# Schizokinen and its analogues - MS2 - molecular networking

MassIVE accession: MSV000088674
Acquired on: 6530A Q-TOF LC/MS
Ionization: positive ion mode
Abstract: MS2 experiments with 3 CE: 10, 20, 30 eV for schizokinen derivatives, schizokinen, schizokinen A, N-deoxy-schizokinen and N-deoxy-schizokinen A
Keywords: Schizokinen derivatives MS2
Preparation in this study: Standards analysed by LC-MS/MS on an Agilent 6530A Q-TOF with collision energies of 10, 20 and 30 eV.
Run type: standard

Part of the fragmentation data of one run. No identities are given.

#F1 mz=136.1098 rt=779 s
104.289;15 / 136.112;999

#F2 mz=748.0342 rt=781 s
429.944;250 / 676.952;87 / 693.999;999 / 748.036;106

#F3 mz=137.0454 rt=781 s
110.032;227 / 110.099;17 / 137.046;999

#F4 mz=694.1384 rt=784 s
326.939;52 / 335.973;118 / 430.015;595 / 506.052;536 / 507.059;90 / 599.927;96 / 600.095;661 / 694.134;999

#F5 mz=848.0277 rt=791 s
167.924;227 / 265.936;240 / 412.927;430 / 543.946;190 / 660.974;133 / 675.985;589 / 680.960;874 / 716.002;999 / 736.056;243 / 807.985;586

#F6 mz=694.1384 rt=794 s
293.023;340 / 506.056;999 / 600.107;952 / 601.088;60 / 631.301;158 / 694.145;569

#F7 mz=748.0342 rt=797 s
173.990;309 / 337.931;96 / 339.924;209 / 344.942;205 / 399.968;112 / 434.926;237 / 449.964;406 / 521.977;390 / 541.949;60 / 583.016;40 / 635.968;195 / 675.990;291 / 676.960;185 / 693.992;999 / 748.026;354

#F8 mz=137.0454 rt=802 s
121.086;47 / 137.046;999

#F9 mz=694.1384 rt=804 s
80.988;42 / 197.986;87 / 297.925;176 / 319.991;96 / 423.508;593 / 506.054;999 / 599.954;125 / 600.085;472

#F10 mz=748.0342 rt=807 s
83.083;58 / 106.969;248 / 149.937;82 / 162.958;117 / 235.975;324 / 297.925;207 / 431.942;46 / 523.953;198 / 561.969;250 / 581.962;142 / 675.979;67 / 693.994;999 / 748.038;406

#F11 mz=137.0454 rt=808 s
136.105;152 / 136.144;26 / 137.042;999 / 137.109;251

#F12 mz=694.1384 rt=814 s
149.020;70 / 214.043;58 / 271.202;304 / 411.998;52 / 506.057;474 / 507.067;127 / 600.094;999 / 600.509;79

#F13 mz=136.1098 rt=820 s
67.056;120 / 79.052;111 / 121.087;53 / 136.110;999

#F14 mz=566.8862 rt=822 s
158.963;893 / 283.283;999 / 283.399;51 / 310.329;197

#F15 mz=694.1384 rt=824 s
289.085;109 / 506.051;752 / 600.091;999 / 694.138;105

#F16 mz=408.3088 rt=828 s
81.015;407 / 89.059;176 / 137.084;617 / 143.030;833 / 178.115;974 / 192.135;403 / 206.149;199 / 250.178;999 / 250.287;55

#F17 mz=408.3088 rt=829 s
81.017;746 / 94.027;675 / 122.060;765 / 136.078;873 / 150.093;999 / 179.130;227 / 192.091;46 / 194.998;617 / 250.172;138

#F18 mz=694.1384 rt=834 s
195.097;40 / 430.024;220 / 506.051;481 / 600.085;999 / 694.145;536

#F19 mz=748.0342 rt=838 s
206.955;103 / 226.922;338 / 379.022;45 / 607.973;174 / 675.969;392 / 676.942;217 / 693.984;999 / 695.288;78 / 748.037;842

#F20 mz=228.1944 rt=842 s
95.083;999 / 97.061;523 / 97.950;192 / 175.147;679

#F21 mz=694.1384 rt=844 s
57.073;310 / 506.057;542 / 507.485;36 / 600.110;901 / 694.139;999

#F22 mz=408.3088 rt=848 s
67.005;126 / 81.018;50 / 94.025;999 / 150.094;199 / 178.113;462 / 192.129;231

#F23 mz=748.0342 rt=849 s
177.060;55 / 217.954;609 / 236.945;49 / 248.909;203 / 371.975;70 / 441.982;175 / 461.980;143 / 552.991;55 / 573.730;62 / 693.970;935 / 709.670;89 / 748.040;999

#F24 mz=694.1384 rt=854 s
201.117;199 / 201.173;45 / 506.063;598 / 600.101;340 / 694.134;999

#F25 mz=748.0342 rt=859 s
236.951;188 / 238.952;270 / 334.233;237 / 337.942;197 / 471.962;279 / 543.969;84 / 581.961;138 / 655.948;45 / 676.961;65 / 678.135;54 / 693.995;999

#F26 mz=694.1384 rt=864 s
506.048;999 / 507.044;67 / 600.098;773

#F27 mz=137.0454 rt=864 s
94.577;15 / 121.089;135 / 137.044;999

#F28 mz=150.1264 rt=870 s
132.099;161 / 135.106;294 / 150.127;999

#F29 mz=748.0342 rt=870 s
225.933;276 / 226.909;206 / 237.933;129 / 360.090;60 / 543.948;137 / 693.994;999 / 748.033;188

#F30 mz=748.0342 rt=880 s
277.079;43 / 335.940;147 / 388.962;72 / 441.982;152 / 543.951;202 / 655.969;48 / 675.928;45 / 675.980;98 / 693.996;999
